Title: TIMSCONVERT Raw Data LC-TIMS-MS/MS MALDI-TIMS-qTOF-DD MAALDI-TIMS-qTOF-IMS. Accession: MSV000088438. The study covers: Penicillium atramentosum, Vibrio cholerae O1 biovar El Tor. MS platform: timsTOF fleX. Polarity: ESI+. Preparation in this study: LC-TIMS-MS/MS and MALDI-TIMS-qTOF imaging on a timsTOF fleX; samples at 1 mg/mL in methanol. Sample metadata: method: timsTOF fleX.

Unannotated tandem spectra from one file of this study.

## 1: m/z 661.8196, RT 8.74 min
| mass | Intensity % |
| --- | --- |
| 101.060 | 40.1 |
| 102.069 | 69.0 |
| 103.078 | 100.0 |
| 109.075 | 48.4 |
| 117.091 | 52.8 |
| 124.080 | 39.7 |
| 133.087 | 80.6 |
| 151.098 | 38.5 |
| 171.103 | 38.9 |
| 177.117 | 47.6 |
| 197.131 | 41.3 |
| 259.843 | 40.1 |
| 279.183 | 50.0 |
| 297.181 | 44.4 |
| 308.880 | 42.1 |
| 316.205 | 77.8 |
| 373.005 | 42.1 |
| 375.310 | 58.7 |
| 378.261 | 38.5 |
| 382.257 | 39.3 |
| 387.263 | 58.0 |
| 388.262 | 49.2 |
| 394.016 | 44.8 |
| 395.259 | 47.2 |
| 407.020 | 40.9 |
| 420.041 | 51.6 |
| 434.949 | 39.7 |
| 456.972 | 37.7 |
| 458.040 | 48.8 |
| 460.055 | 47.6 |
| 465.975 | 46.0 |
| 489.327 | 42.1 |
| 490.548 | 40.1 |
| 552.372 | 37.7 |
| 620.113 | 37.7 |
| 660.174 | 37.7 |

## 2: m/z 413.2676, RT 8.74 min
| mass | Intensity % |
| --- | --- |
| 101.967 | 20.3 |
| 105.069 | 21.4 |
| 113.026 | 19.1 |
| 119.087 | 27.0 |
| 120.080 | 42.3 |
| 120.084 | 35.6 |
| 120.085 | 24.4 |
| 120.087 | 25.5 |
| 132.081 | 22.6 |
| 134.097 | 23.2 |
| 134.099 | 21.4 |
| 135.080 | 26.4 |
| 135.082 | 26.1 |
| 136.924 | 25.5 |
| 147.032 | 22.0 |
| 154.933 | 22.3 |
| 163.080 | 19.1 |
| 172.083 | 19.7 |
| 188.076 | 19.1 |
| 190.093 | 25.8 |
| 226.116 | 19.7 |
| 263.168 | 21.7 |
| 264.163 | 27.0 |
| 282.169 | 22.0 |
| 294.176 | 25.5 |
| 296.185 | 48.4 |
| 296.188 | 100.0 |
| 296.190 | 37.1 |
| 310.170 | 78.0 |
| 322.165 | 21.2 |
| 322.182 | 20.0 |
| 324.190 | 20.0 |
| 333.140 | 26.1 |
| 333.146 | 65.5 |
| 351.153 | 21.7 |
| 351.372 | 21.2 |

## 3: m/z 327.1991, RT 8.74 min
| mass | Intensity % |
| --- | --- |
| 184.204 | 100.0 |
| 186.226 | 56.2 |

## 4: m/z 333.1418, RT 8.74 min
| mass | Intensity % |
| --- | --- |
| 121.050 | 100.0 |
| 240.275 | 19.3 |

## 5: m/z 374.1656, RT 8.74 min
| mass | Intensity % |
| --- | --- |
| 97.065 | 32.9 |
| 120.930 | 34.6 |
| 135.083 | 37.5 |
| 136.923 | 100.0 |
| 145.067 | 19.4 |
| 191.110 | 17.3 |
| 195.095 | 32.9 |
| 223.130 | 13.1 |
| 245.086 | 21.9 |
| 255.162 | 39.2 |
| 257.175 | 32.9 |
| 283.155 | 35.9 |
| 283.160 | 19.0 |
| 295.190 | 27.9 |
| 297.208 | 27.4 |
| 333.140 | 24.5 |
| 333.143 | 35.0 |
| 333.146 | 11.0 |
| 333.148 | 8.4 |
| 334.147 | 30.4 |
| 334.153 | 12.7 |
| 335.142 | 15.6 |
| 351.153 | 20.7 |
| 351.159 | 20.7 |
| 355.287 | 26.2 |

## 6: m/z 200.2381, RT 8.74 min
| mass | Intensity % |
| --- | --- |
| 116.144 | 7.0 |
| 116.146 | 2.8 |
| 116.149 | 3.1 |
| 200.238 | 27.5 |
| 200.241 | 100.0 |

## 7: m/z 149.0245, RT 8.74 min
| mass | Intensity % |
| --- | --- |
| 105.033 | 22.5 |
| 121.028 | 24.7 |
| 121.029 | 21.5 |
| 121.031 | 59.6 |
| 121.033 | 18.5 |
| 121.041 | 14.9 |
| 149.024 | 100.0 |
| 149.026 | 40.7 |
| 149.028 | 80.4 |

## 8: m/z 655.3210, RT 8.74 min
| mass | Intensity % |
| --- | --- |
| 95.087 | 18.3 |
| 142.940 | 83.1 |
| 219.177 | 15.6 |
| 314.140 | 24.6 |
| 339.157 | 23.3 |
| 340.174 | 24.6 |
| 341.157 | 20.9 |
| 553.074 | 17.6 |
| 603.362 | 3.3 |
| 655.327 | 100.0 |

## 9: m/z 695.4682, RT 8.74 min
| mass | Intensity % |
| --- | --- |
| 102.069 | 48.3 |
| 124.082 | 80.3 |
| 127.077 | 30.9 |
| 131.069 | 45.7 |
| 131.109 | 37.9 |
| 138.097 | 33.4 |
| 139.102 | 38.3 |
| 147.103 | 100.0 |
| 177.113 | 32.0 |
| 203.163 | 31.6 |
| 235.159 | 53.9 |
| 278.702 | 55.4 |
| 286.189 | 39.0 |
| 294.219 | 37.9 |
| 309.711 | 37.5 |
| 344.730 | 34.2 |
| 345.734 | 41.6 |
| 358.745 | 45.0 |
| 369.750 | 32.7 |
| 372.252 | 46.9 |
| 386.900 | 34.2 |
| 395.259 | 52.1 |
| 397.275 | 34.6 |
| 433.786 | 32.3 |
| 440.875 | 39.8 |
| 472.280 | 50.5 |
| 531.004 | 33.8 |
| 536.843 | 37.9 |
| 542.103 | 31.2 |
| 568.100 | 40.9 |
| 569.294 | 35.3 |
| 579.452 | 47.6 |
| 633.609 | 45.4 |
| 637.904 | 32.3 |
| 639.174 | 32.3 |
| 685.406 | 34.6 |

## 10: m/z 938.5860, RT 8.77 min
| mass | Intensity % |
| --- | --- |
| 105.070 | 100.0 |
| 106.075 | 13.3 |
| 121.066 | 23.1 |
| 131.091 | 8.8 |
| 132.093 | 8.7 |
| 133.089 | 57.1 |
| 143.087 | 7.9 |
| 147.082 | 9.4 |
| 149.103 | 9.7 |
| 157.106 | 8.9 |
| 177.113 | 34.4 |
| 177.119 | 9.4 |
| 178.117 | 10.4 |
| 190.952 | 8.2 |
| 221.142 | 10.3 |
| 225.136 | 10.0 |
| 383.194 | 11.3 |
| 936.550 | 13.8 |
| 936.574 | 45.8 |
| 936.584 | 44.6 |
| 938.577 | 10.8 |
| 938.592 | 11.6 |

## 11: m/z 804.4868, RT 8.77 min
| mass | Intensity % |
| --- | --- |
| 105.070 | 56.1 |
| 105.072 | 100.0 |
| 105.077 | 14.6 |
| 106.074 | 13.9 |
| 106.075 | 6.8 |
| 119.047 | 7.1 |
| 121.066 | 24.5 |
| 121.068 | 11.5 |
| 124.084 | 9.1 |
| 133.085 | 10.8 |
| 133.087 | 42.0 |
| 133.089 | 18.6 |
| 133.091 | 7.1 |
| 133.092 | 15.5 |
| 134.110 | 6.8 |
| 135.105 | 8.0 |
| 145.067 | 6.3 |
| 147.084 | 10.7 |
| 181.103 | 6.4 |
| 209.100 | 7.5 |
| 225.131 | 6.2 |
| 225.134 | 8.5 |
| 225.162 | 6.4 |
| 311.178 | 8.0 |
| 412.930 | 12.2 |
| 446.303 | 7.0 |
| 457.060 | 8.8 |
| 511.840 | 6.6 |
| 540.606 | 8.8 |
| 740.937 | 14.6 |
| 787.465 | 15.7 |
| 788.485 | 6.4 |
| 804.482 | 14.2 |
| 804.486 | 68.7 |
| 804.491 | 99.9 |
| 804.495 | 96.8 |

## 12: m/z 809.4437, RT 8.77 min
| mass | Intensity % |
| --- | --- |
| 105.070 | 15.9 |
| 105.072 | 18.1 |
| 113.063 | 15.6 |
| 129.092 | 15.6 |
| 131.089 | 18.4 |
| 133.087 | 31.9 |
| 133.089 | 18.4 |
| 147.103 | 17.2 |
| 225.134 | 13.7 |
| 468.975 | 15.7 |
| 521.351 | 15.4 |
| 529.014 | 15.0 |
| 605.386 | 14.3 |
| 636.747 | 13.1 |
| 788.458 | 13.4 |
| 798.277 | 13.7 |
| 804.477 | 16.2 |
| 804.482 | 30.0 |
| 804.486 | 36.0 |
| 804.491 | 100.0 |
| 804.495 | 97.1 |
| 804.500 | 41.0 |
| 804.504 | 41.9 |
| 805.450 | 14.0 |
| 805.486 | 20.0 |
| 805.491 | 24.7 |
| 805.495 | 60.6 |
| 805.504 | 19.0 |
| 805.509 | 16.2 |
| 806.500 | 14.9 |
| 806.514 | 19.4 |
| 807.497 | 27.9 |
| 809.438 | 14.7 |
| 809.442 | 15.1 |
| 809.447 | 49.3 |
| 809.451 | 19.3 |

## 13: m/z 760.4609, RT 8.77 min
| mass | Intensity % |
| --- | --- |
| 103.055 | 11.2 |
| 105.070 | 33.6 |
| 105.072 | 100.0 |
| 115.077 | 7.5 |
| 121.068 | 15.5 |
| 131.087 | 7.7 |
| 131.089 | 9.9 |
| 133.081 | 9.7 |
| 133.087 | 31.8 |
| 133.089 | 15.5 |
| 133.091 | 8.1 |
| 134.090 | 7.6 |
| 134.093 | 6.6 |
| 147.080 | 5.4 |
| 147.082 | 9.6 |
| 147.090 | 6.9 |
| 147.105 | 6.3 |
| 149.098 | 6.3 |
| 149.103 | 5.6 |
| 175.099 | 5.9 |
| 177.110 | 5.1 |
| 216.118 | 9.4 |
| 221.144 | 5.6 |
| 271.180 | 6.6 |
| 299.200 | 9.6 |
| 365.269 | 5.4 |
| 425.229 | 5.0 |
| 462.268 | 6.6 |
| 462.281 | 6.7 |
| 611.396 | 6.2 |
| 648.038 | 5.3 |
| 743.447 | 5.2 |
| 760.459 | 36.6 |
| 760.463 | 90.4 |
| 760.468 | 21.2 |
| 760.472 | 30.7 |

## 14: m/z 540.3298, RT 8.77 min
| mass | Intensity % |
| --- | --- |
| 102.071 | 22.1 |
| 105.070 | 91.2 |
| 105.072 | 100.0 |
| 106.074 | 12.6 |
| 106.075 | 32.7 |
| 111.925 | 15.3 |
| 119.085 | 15.6 |
| 120.968 | 12.0 |
| 121.066 | 29.6 |
| 131.089 | 14.0 |
| 133.087 | 14.2 |
| 177.113 | 12.4 |
| 184.831 | 12.4 |
| 189.131 | 18.7 |
| 235.156 | 16.5 |
| 250.173 | 17.6 |
| 281.053 | 13.8 |
| 282.143 | 17.8 |
| 299.859 | 12.4 |
| 301.062 | 18.3 |
| 305.835 | 13.1 |
| 315.183 | 15.1 |
| 329.191 | 23.0 |
| 419.241 | 53.0 |
| 419.248 | 12.9 |
| 420.248 | 15.1 |
| 501.005 | 14.7 |
| 521.348 | 12.4 |
| 523.302 | 12.4 |
| 523.316 | 12.2 |
| 524.307 | 17.8 |
| 524.311 | 16.2 |
| 525.292 | 12.2 |
| 540.327 | 23.7 |
| 540.331 | 14.0 |
| 540.334 | 19.0 |

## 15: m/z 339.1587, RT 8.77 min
| mass | Intensity % |
| --- | --- |
| 141.133 | 22.1 |
| 142.940 | 17.8 |
| 142.942 | 42.6 |
| 142.943 | 18.7 |
| 306.283 | 14.2 |
| 339.155 | 20.5 |
| 339.160 | 50.7 |
| 339.163 | 100.0 |

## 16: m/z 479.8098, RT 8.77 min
| mass | Intensity % |
| --- | --- |
| 98.985 | 28.3 |
| 105.054 | 30.7 |
| 105.069 | 41.9 |
| 125.001 | 100.0 |
| 125.003 | 66.8 |
| 125.006 | 58.5 |
| 129.045 | 46.8 |
| 140.034 | 57.6 |
| 151.057 | 57.1 |
| 151.061 | 33.7 |
| 181.101 | 33.7 |
| 195.086 | 40.0 |
| 239.111 | 11.2 |
| 290.170 | 51.7 |
| 298.225 | 25.4 |
| 312.247 | 33.7 |
| 316.711 | 26.3 |
| 320.929 | 10.7 |
| 347.243 | 31.7 |
| 362.730 | 44.4 |
| 379.928 | 4.9 |
| 380.193 | 60.0 |
| 380.196 | 22.4 |
| 380.702 | 52.2 |
| 381.195 | 26.3 |
| 384.247 | 26.3 |
| 395.730 | 49.8 |
| 400.770 | 17.1 |
| 469.838 | 29.8 |
| 478.212 | 11.2 |

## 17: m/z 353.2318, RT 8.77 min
| mass | Intensity % |
| --- | --- |
| 97.068 | 5.7 |
| 107.049 | 6.4 |
| 109.030 | 17.6 |
| 111.044 | 5.6 |
| 111.046 | 20.7 |
| 111.048 | 6.5 |
| 112.047 | 9.2 |
| 125.061 | 9.2 |
| 135.045 | 7.3 |
| 137.098 | 6.1 |
| 153.056 | 7.6 |
| 153.058 | 10.2 |
| 191.107 | 8.2 |
| 209.118 | 20.6 |
| 209.121 | 8.3 |
| 209.123 | 15.1 |
| 210.118 | 7.7 |
| 237.114 | 53.6 |
| 237.116 | 100.0 |
| 237.119 | 42.8 |
| 238.117 | 10.2 |
| 238.122 | 6.0 |
| 255.119 | 5.6 |
| 255.121 | 10.5 |
| 255.124 | 9.5 |
| 255.127 | 24.0 |
| 255.129 | 8.0 |
| 255.132 | 7.2 |
| 255.139 | 5.8 |
| 293.171 | 6.4 |
| 293.176 | 13.6 |
| 293.179 | 12.1 |
| 294.178 | 10.0 |
| 297.170 | 20.1 |
| 297.173 | 28.0 |
| 311.189 | 15.4 |

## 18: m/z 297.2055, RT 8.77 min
| mass | Intensity % |
| --- | --- |
| 97.029 | 12.4 |
| 97.031 | 12.7 |
| 97.032 | 10.0 |
| 98.109 | 8.8 |
| 107.087 | 15.9 |
| 107.093 | 9.5 |
| 122.024 | 10.8 |
| 123.117 | 11.5 |
| 124.043 | 9.6 |
| 125.022 | 14.2 |
| 125.024 | 15.5 |
| 125.026 | 21.7 |
| 125.098 | 8.8 |
| 143.034 | 8.3 |
| 143.036 | 9.3 |
| 153.091 | 8.6 |
| 153.093 | 13.9 |
| 181.086 | 14.5 |
| 181.088 | 26.3 |
| 181.091 | 11.9 |
| 181.105 | 8.3 |
| 194.110 | 9.3 |
| 199.095 | 18.4 |
| 199.097 | 100.0 |
| 199.100 | 68.3 |
| 200.104 | 15.5 |
| 237.131 | 8.3 |
| 237.150 | 9.1 |
| 241.143 | 13.1 |
| 241.146 | 10.0 |
| 241.148 | 13.1 |
| 255.159 | 12.4 |
| 255.162 | 28.7 |
| 256.168 | 12.1 |
| 263.119 | 8.4 |
| 280.161 | 9.3 |

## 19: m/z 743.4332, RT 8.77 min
| mass | Intensity % |
| --- | --- |
| 102.068 | 45.1 |
| 105.070 | 100.0 |
| 105.072 | 55.4 |
| 109.075 | 35.8 |
| 121.062 | 38.2 |
| 124.082 | 50.0 |
| 124.084 | 87.7 |
| 129.071 | 35.3 |
| 133.089 | 35.3 |
| 147.092 | 30.9 |
| 177.113 | 33.3 |
| 177.115 | 47.6 |
| 177.117 | 81.9 |
| 190.121 | 46.1 |
| 293.693 | 44.1 |
| 293.696 | 47.6 |
| 322.712 | 35.8 |
| 374.750 | 55.9 |
| 397.282 | 50.0 |
| 440.961 | 52.9 |
| 447.800 | 45.6 |
| 453.284 | 33.8 |
| 463.849 | 31.9 |
| 471.219 | 41.7 |
| 488.052 | 44.6 |
| 496.974 | 48.5 |
| 528.909 | 46.1 |
| 545.353 | 32.3 |
| 592.377 | 37.3 |
| 605.005 | 52.9 |
| 620.908 | 34.3 |
| 641.285 | 38.7 |
| 643.564 | 72.6 |
| 679.898 | 37.7 |
| 734.952 | 40.2 |
| 743.434 | 64.7 |

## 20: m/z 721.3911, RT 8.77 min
| mass | Intensity % |
| --- | --- |
| 99.081 | 19.4 |
| 101.061 | 16.9 |
| 102.069 | 19.8 |
| 103.041 | 20.0 |
| 109.076 | 40.6 |
| 111.041 | 24.1 |
| 120.084 | 18.7 |
| 129.092 | 45.0 |
| 131.073 | 16.7 |
| 133.087 | 18.7 |
| 133.089 | 38.3 |
| 133.091 | 40.1 |
| 190.121 | 17.1 |
| 201.118 | 16.7 |
| 286.202 | 18.0 |
| 291.855 | 21.6 |
| 308.880 | 21.2 |
| 322.721 | 19.6 |
| 323.727 | 19.8 |
| 343.906 | 21.2 |
| 348.251 | 34.4 |
| 352.703 | 29.1 |
| 397.947 | 19.4 |
| 470.972 | 17.8 |
| 478.557 | 25.0 |
| 519.444 | 26.1 |
| 529.076 | 24.1 |
| 534.016 | 24.1 |
| 546.878 | 18.0 |
| 602.725 | 27.9 |
| 610.396 | 16.4 |
| 630.653 | 23.0 |
| 695.463 | 16.7 |
| 719.806 | 20.7 |
| 721.392 | 100.0 |
| 721.396 | 37.4 |

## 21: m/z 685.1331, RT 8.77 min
| mass | Intensity % |
| --- | --- |
| 102.069 | 40.9 |
| 103.076 | 70.0 |
| 109.075 | 52.2 |
| 117.057 | 39.7 |
| 124.084 | 100.0 |
| 124.086 | 40.9 |
| 133.087 | 72.1 |
| 133.091 | 46.6 |
| 134.092 | 46.6 |
| 147.101 | 48.2 |
| 147.103 | 59.9 |
| 177.115 | 98.4 |
| 177.117 | 70.5 |
| 221.142 | 49.8 |
| 311.189 | 49.0 |
| 335.188 | 42.1 |
| 344.228 | 41.7 |
| 346.254 | 40.5 |
| 348.428 | 49.4 |
| 348.897 | 44.9 |
| 351.230 | 46.1 |
| 372.929 | 45.8 |
| 373.747 | 41.7 |
| 375.258 | 40.5 |
| 416.031 | 43.7 |
| 450.291 | 49.8 |
| 460.971 | 41.3 |
| 490.324 | 51.0 |
| 572.262 | 48.6 |
| 573.627 | 51.8 |
| 614.655 | 43.3 |
| 618.933 | 44.5 |
| 653.932 | 47.4 |
| 654.381 | 44.5 |
| 681.444 | 42.1 |
| 683.438 | 76.5 |

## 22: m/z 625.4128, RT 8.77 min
| mass | Intensity % |
| --- | --- |
| 102.069 | 87.3 |
| 124.084 | 56.9 |
| 133.087 | 84.3 |
| 133.089 | 72.6 |
| 144.079 | 58.8 |
| 147.082 | 67.6 |
| 177.113 | 100.0 |
| 206.138 | 54.9 |
| 212.134 | 57.9 |
| 244.151 | 51.0 |
| 292.184 | 59.8 |
| 295.861 | 55.9 |
| 298.861 | 69.6 |
| 301.191 | 78.9 |
| 301.202 | 53.4 |
| 315.217 | 79.4 |
| 322.954 | 55.4 |
| 324.891 | 67.1 |
| 326.965 | 53.4 |
| 331.216 | 52.9 |
| 339.236 | 59.3 |
| 342.978 | 71.1 |
| 353.238 | 53.4 |
| 353.247 | 54.4 |
| 360.132 | 55.9 |
| 363.896 | 68.1 |
| 367.268 | 52.9 |
| 379.747 | 60.3 |
| 380.258 | 62.3 |
| 396.278 | 58.3 |
| 396.665 | 52.0 |
| 398.268 | 55.4 |
| 400.008 | 54.9 |
| 465.511 | 60.8 |
| 470.317 | 65.2 |
| 471.291 | 60.3 |

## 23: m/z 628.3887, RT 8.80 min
| mass | Intensity % |
| --- | --- |
| 120.958 | 27.4 |
| 121.952 | 3.8 |
| 301.128 | 4.8 |
| 317.175 | 49.6 |
| 317.181 | 100.0 |
| 318.181 | 18.4 |
| 319.185 | 5.7 |
| 400.254 | 5.2 |
| 411.114 | 6.1 |

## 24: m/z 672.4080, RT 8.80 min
| mass | Intensity % |
| --- | --- |
| 101.063 | 8.8 |
| 102.068 | 12.0 |
| 105.070 | 99.2 |
| 105.074 | 15.7 |
| 106.072 | 9.2 |
| 106.075 | 12.9 |
| 119.054 | 9.0 |
| 124.082 | 9.6 |
| 131.091 | 10.7 |
| 133.087 | 47.3 |
| 133.089 | 9.5 |
| 149.092 | 10.9 |
| 149.102 | 8.1 |
| 177.113 | 7.5 |
| 279.183 | 8.5 |
| 286.694 | 8.0 |
| 322.880 | 7.2 |
| 334.225 | 10.9 |
| 369.968 | 10.8 |
| 383.990 | 15.5 |
| 388.004 | 14.0 |
| 425.274 | 10.0 |
| 469.050 | 12.5 |
| 551.325 | 19.4 |
| 551.340 | 9.9 |
| 582.381 | 9.2 |
| 603.400 | 10.5 |
| 655.384 | 17.1 |
| 655.388 | 13.7 |
| 656.383 | 11.1 |
| 656.387 | 14.0 |
| 656.391 | 15.5 |
| 658.912 | 7.2 |
| 672.403 | 17.6 |
| 672.411 | 100.0 |
| 672.415 | 63.6 |

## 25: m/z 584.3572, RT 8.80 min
| mass | Intensity % |
| --- | --- |
| 101.060 | 7.9 |
| 105.070 | 59.2 |
| 105.072 | 100.0 |
| 105.074 | 30.2 |
| 106.077 | 7.7 |
| 107.071 | 8.7 |
| 112.056 | 8.4 |
| 121.068 | 20.3 |
| 133.089 | 7.5 |
| 147.082 | 9.8 |
| 147.101 | 8.1 |
| 157.094 | 7.4 |
| 177.117 | 11.9 |
| 197.129 | 7.3 |
| 338.733 | 8.6 |
| 359.212 | 11.4 |
| 412.268 | 9.7 |
| 463.264 | 12.6 |
| 463.267 | 11.9 |
| 463.270 | 21.6 |
| 463.274 | 7.4 |
| 464.278 | 8.8 |
| 531.077 | 7.1 |
| 567.332 | 12.4 |
| 567.335 | 22.0 |
| 567.339 | 24.6 |
| 567.343 | 12.7 |
| 568.329 | 6.8 |
| 568.333 | 9.6 |
| 568.337 | 10.7 |
| 568.345 | 10.1 |
| 569.340 | 7.8 |
| 584.354 | 8.0 |
| 584.358 | 24.6 |
| 584.362 | 28.2 |
| 584.365 | 44.0 |

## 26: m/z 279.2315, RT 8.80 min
| mass | Intensity % |
| --- | --- |
| 95.087 | 6.8 |
| 121.029 | 22.4 |
| 121.034 | 4.9 |
| 149.026 | 100.0 |
| 150.029 | 4.1 |
| 223.095 | 3.6 |

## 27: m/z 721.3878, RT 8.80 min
| mass | Intensity % |
| --- | --- |
| 99.093 | 39.6 |
| 101.063 | 39.6 |
| 102.069 | 37.7 |
| 124.082 | 45.5 |
| 124.084 | 38.7 |
| 131.089 | 52.7 |
| 133.087 | 100.0 |
| 133.089 | 80.0 |
| 160.111 | 43.2 |
| 250.188 | 40.5 |
| 261.149 | 55.0 |
| 275.186 | 41.4 |
| 293.699 | 39.6 |
| 309.705 | 44.6 |
| 334.708 | 53.6 |
| 348.891 | 42.7 |
| 371.213 | 52.7 |
| 396.249 | 42.3 |
| 397.222 | 38.7 |
| 435.971 | 41.4 |
| 448.242 | 42.3 |
| 487.058 | 67.8 |
| 490.831 | 45.5 |
| 494.676 | 46.4 |
| 531.831 | 41.8 |
| 535.339 | 48.7 |
| 559.290 | 38.7 |
| 570.479 | 51.8 |
| 590.781 | 49.1 |
| 641.753 | 47.7 |
| 646.080 | 63.7 |
| 676.314 | 63.2 |
| 677.667 | 50.0 |
| 719.195 | 37.7 |
| 721.392 | 51.4 |
| 721.396 | 98.7 |

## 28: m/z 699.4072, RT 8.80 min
| mass | Intensity % |
| --- | --- |
| 101.058 | 39.5 |
| 105.072 | 54.0 |
| 109.078 | 37.4 |
| 113.062 | 48.1 |
| 128.080 | 34.6 |
| 129.096 | 43.6 |
| 131.093 | 33.2 |
| 133.087 | 49.5 |
| 133.089 | 100.0 |
| 147.103 | 33.6 |
| 148.106 | 31.5 |
| 177.113 | 42.9 |
| 211.146 | 28.4 |
| 219.142 | 32.5 |
| 259.156 | 36.7 |
| 263.168 | 29.8 |
| 293.699 | 42.2 |
| 307.207 | 36.3 |
| 308.880 | 37.7 |
| 319.213 | 42.2 |
| 338.736 | 43.9 |
| 362.914 | 39.1 |
| 397.761 | 37.0 |
| 398.754 | 46.0 |
| 407.278 | 40.5 |
| 418.274 | 30.8 |
| 422.028 | 43.9 |
| 427.761 | 30.4 |
| 432.809 | 28.7 |
| 439.290 | 31.8 |
| 451.288 | 39.8 |
| 501.323 | 41.2 |
| 534.681 | 33.6 |
| 560.113 | 35.3 |
| 566.714 | 30.4 |
| 691.447 | 37.4 |

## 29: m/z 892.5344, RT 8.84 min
| mass | Intensity % |
| --- | --- |
| 102.068 | 28.4 |
| 105.067 | 13.7 |
| 105.069 | 15.8 |
| 105.070 | 41.1 |
| 105.072 | 41.3 |
| 113.060 | 19.5 |
| 118.099 | 25.0 |
| 121.066 | 20.8 |
| 121.069 | 15.0 |
| 130.161 | 15.8 |
| 133.085 | 26.8 |
| 133.087 | 43.2 |
| 133.089 | 100.0 |
| 138.101 | 22.6 |
| 143.093 | 5.8 |
| 147.086 | 13.7 |
| 148.107 | 19.7 |
| 149.096 | 14.0 |
| 149.098 | 25.5 |
| 173.118 | 13.7 |
| 175.097 | 20.8 |
| 217.144 | 17.4 |
| 313.189 | 5.8 |
| 373.216 | 14.5 |
| 411.268 | 7.1 |
| 506.307 | 18.7 |
| 599.123 | 10.8 |
| 601.217 | 15.3 |
| 682.303 | 16.8 |
| 791.345 | 14.2 |
| 819.178 | 9.7 |
| 857.509 | 16.6 |
| 875.511 | 8.7 |
| 892.529 | 49.7 |
| 892.534 | 15.0 |
| 892.544 | 25.3 |

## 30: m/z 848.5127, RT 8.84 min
| mass | Intensity % |
| --- | --- |
| 105.069 | 27.8 |
| 105.070 | 90.4 |
| 105.072 | 66.8 |
| 105.074 | 59.8 |
| 106.074 | 13.6 |
| 106.075 | 12.5 |
| 106.077 | 13.6 |
| 117.074 | 13.0 |
| 117.091 | 26.8 |
| 121.068 | 14.6 |
| 131.067 | 11.5 |
| 131.075 | 12.1 |
| 132.090 | 19.0 |
| 133.085 | 18.2 |
| 133.087 | 30.1 |
| 133.089 | 24.0 |
| 134.099 | 12.3 |
| 147.080 | 16.7 |
| 147.082 | 16.3 |
| 147.084 | 21.5 |
| 168.109 | 19.2 |
| 178.126 | 12.6 |
| 223.106 | 26.0 |
| 225.131 | 21.8 |
| 419.944 | 31.0 |
| 427.288 | 21.3 |
| 459.283 | 16.9 |
| 510.319 | 16.7 |
| 660.418 | 13.8 |
| 764.255 | 14.0 |
| 804.518 | 14.4 |
| 830.771 | 23.8 |
| 848.510 | 46.0 |
| 848.514 | 19.7 |
| 848.519 | 100.0 |
| 848.523 | 55.4 |
